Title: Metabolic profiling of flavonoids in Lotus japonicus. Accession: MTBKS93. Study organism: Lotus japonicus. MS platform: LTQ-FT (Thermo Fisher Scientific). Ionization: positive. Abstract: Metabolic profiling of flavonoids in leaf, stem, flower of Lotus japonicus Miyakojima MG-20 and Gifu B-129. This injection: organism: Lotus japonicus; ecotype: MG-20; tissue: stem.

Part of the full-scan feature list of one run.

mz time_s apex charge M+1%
540.9465 18 1.0e4 - -
304.6403 19 1.0e4 - -
308.0004 22 2.0e4 - -
309.9974 23 1.9e4 1 14
821.4046 23 8.7e3 - -
378.0349 28 3.4e4 - -
235.1803 28 2.8e4 - -
1126.6850 28 1.0e4 - -
304.6405 33 1.1e4 2 33
380.0320 35 1.4e4 - -
308.0004 38 2.2e4 - -
235.1802 39 2.5e4 1 21
540.6119 39 1.4e4 - -
611.2868 39 1.0e4 - -
1123.6322 41 1.7e4 - -
810.8927 42 9.3e3 - -
405.2076 42 9.2e3 2 26
609.2672 43 1.5e4 1 40
309.9974 47 1.8e4 - -
308.0004 47 1.6e4 - -
1119.7232 49 8.3e3 - -
308.0003 55 1.5e4 1 17
235.1803 59 2.7e4 - -
376.0378 63 3.3e4 - -
308.0004 63 1.7e4 - -
249.2058 65 2.4e4 1 18
309.9974 65 1.7e4 - -
309.9974 70 1.8e4 - -
309.9973 76 1.5e4 - -
380.0320 78 1.0e4 1 20
1118.7200 79 1.2e4 - -
309.9974 83 1.7e4 1 18
376.0378 89 3.0e4 - -
309.9974 98 1.7e4 1 13
249.2058 99 2.1e4 - -
309.9974 105 1.7e4 - -
235.1803 108 2.0e4 - -
304.6405 109 8.9e3 2 33
376.0378 111 2.6e4 - -
308.0004 113 1.6e4 1 13
308.0003 125 1.3e4 - -
309.9974 131 1.4e4 - -
308.0003 131 1.3e4 - -
308.0004 135 1.6e4 - -
249.2058 141 2.1e4 1 15
309.9975 146 1.3e4 1 17
235.1802 156 1.7e4 - -
308.0003 156 1.3e4 - -
308.0003 170 1.2e4 - -
378.0349 179 1.9e4 - -
376.0378 180 2.0e4 - -
271.1877 180 1.6e4 - -
249.2058 180 1.6e4 1 16
309.9974 180 1.3e4 1 15
308.0004 181 1.3e4 - -
376.0377 189 1.8e4 - -
309.9974 193 1.3e4 - -
376.0378 202 1.7e4 - -
308.0004 204 1.3e4 - -
309.9974 204 1.2e4 - -
249.2057 218 1.4e4 - -
308.0004 229 1.2e4 1 18
818.9808 231 9.8e3 - -
376.0378 232 1.5e4 - -
249.2057 232 1.2e4 - -
309.9974 237 1.2e4 - -
271.1877 241 1.3e4 1 18
378.0349 245 1.4e4 - -
308.0004 247 1.0e4 1 17
309.9974 259 1.1e4 - -
235.1802 263 1.0e4 - -
376.0379 265 1.4e4 - -
308.0004 266 1.1e4 - -
309.9974 269 1.2e4 - -
249.2058 276 1.2e4 1 17
235.1802 278 1.2e4 - -
309.9974 280 1.1e4 - -
333.1575 283 9.6e3 - -
674.1301 289 1.4e4 - -
812.9897 292 2.2e4 1 35
333.1582 292 1.6e4 - -
613.8620 292 1.1e4 - -
317.1806 292 1.0e4 - -
483.9048 293 1.4e4 - -
818.9811 294 2.9e4 1 34
499.8821 295 1.1e4 - -
241.9992 295 1.1e4 - -
439.9323 295 8.9e3 - -
672.1324 296 1.0e4 - -
369.9243 296 8.9e3 - -
572.8360 297 9.8e3 - -
280.9929 298 2.5e4 1 21
480.9835 300 2.3e4 - -
257.9770 300 1.4e4 - -
458.8554 300 8.6e3 - -
265.0153 302 2.6e4 - -
333.1583 302 1.6e4 - -
482.9810 302 1.2e4 - -
478.9862 307 1.8e4 - -
265.0154 308 3.1e4 1 29
280.9929 308 1.6e4 - -
619.8188 308 9.8e3 - -
333.1582 309 1.6e4 - -
241.9994 309 1.6e4 - -
235.1803 310 8.6e3 - -
257.9770 311 1.2e4 - -
280.9929 312 2.0e4 - -
674.1302 313 9.1e3 1 28
235.1802 316 1.0e4 1 15
1123.6761 318 1.7e4 1 60
376.0380 319 1.1e4 - -
1101.6936 319 9.4e3 1 71
309.9976 319 8.3e3 - -
378.0350 320 1.2e4 - -
403.0485 320 9.4e3 - -
419.0260 320 9.0e3 - -
453.1480 321 2.0e4 - -
481.1791 321 1.6e4 - -
335.0736 321 8.7e3 - -
308.0005 321 8.3e3 - -
287.1612 322 2.7e4 - -
373.0296 323 1.6e4 - -
410.9855 324 1.9e4 - -
336.9487 325 1.0e4 - -
287.1617 328 3.8e4 1 13
304.1501 328 2.4e4 - -
578.9081 328 1.4e4 - -
494.9469 328 1.1e4 - -
662.8693 328 8.4e3 - -
669.9017 329 3.1e4 1 18
542.7312 329 3.1e4 - -
418.0178 329 3.1e4 - -
380.0620 329 2.4e4 1 14
342.1061 329 2.0e4 1 16
707.8577 329 1.6e4 - -
797.0722 329 1.3e4 - -
746.8305 329 1.2e4 - -
542.8271 329 1.1e4 - -
830.7915 329 1.1e4 - -
721.1607 329 1.1e4 - -
794.7112 329 9.8e3 - -
759.1170 329 9.2e3 - -
626.7884 329 8.5e3 - -
501.9792 330 3.0e4 1 16
458.7699 330 2.9e4 - -
585.9404 330 2.5e4 - -
544.7291 330 1.5e4 - -
460.7679 330 1.3e4 - -
626.6925 330 1.3e4 - -
710.6539 330 9.0e3 - -
587.9384 330 8.6e3 - -
843.7906 331 8.3e3 - -
716.6197 332 1.8e4 - -
800.5813 332 1.4e4 - -
802.5791 332 1.1e4 - -
718.6177 332 1.1e4 - -
553.9505 332 1.0e4 - -
637.9118 332 9.5e3 - -
464.7358 333 2.5e4 - -
632.6583 333 1.5e4 - -
806.5474 333 1.5e4 - -
548.6971 333 1.4e4 - -
594.7027 333 1.4e4 - -
466.7340 333 1.1e4 - -
808.5450 333 1.0e4 - -
722.5857 333 8.6e3 - -
689.8836 333 8.3e3 - -
287.1618 334 3.0e4 1 18
380.7745 334 2.9e4 - -
432.7459 334 2.8e4 - -
516.7072 334 2.8e4 - -
736.6014 334 2.5e4 - -
684.6298 334 2.4e4 - -
568.6785 334 2.1e4 - -
342.8186 334 1.8e4 - -
820.5626 334 1.6e4 - -
652.6398 334 1.5e4 - -
858.5184 334 1.5e4 - -
768.5914 334 1.5e4 - -
600.6685 334 1.4e4 - -
686.6276 334 1.3e4 - -
518.7056 334 1.2e4 - -
770.5893 334 1.1e4 - -
910.4897 334 1.0e4 - -
822.5604 334 1.0e4 - -
382.7726 334 9.9e3 - -
434.7440 334 9.5e3 - -
348.7845 334 8.4e3 - -
394.7900 335 1.7e4 - -
738.5990 335 1.6e4 - -
646.6740 335 1.3e4 - -
484.7174 335 1.2e4 - -
296.8131 335 1.0e4 - -
654.6383 335 9.6e3 - -
790.5711 335 9.5e3 - -
394.9811 337 1.5e4 - -
708.5889 337 1.2e4 - -
706.5911 337 1.2e4 - -
622.6299 337 1.0e4 - -
790.5523 337 1.0e4 - -
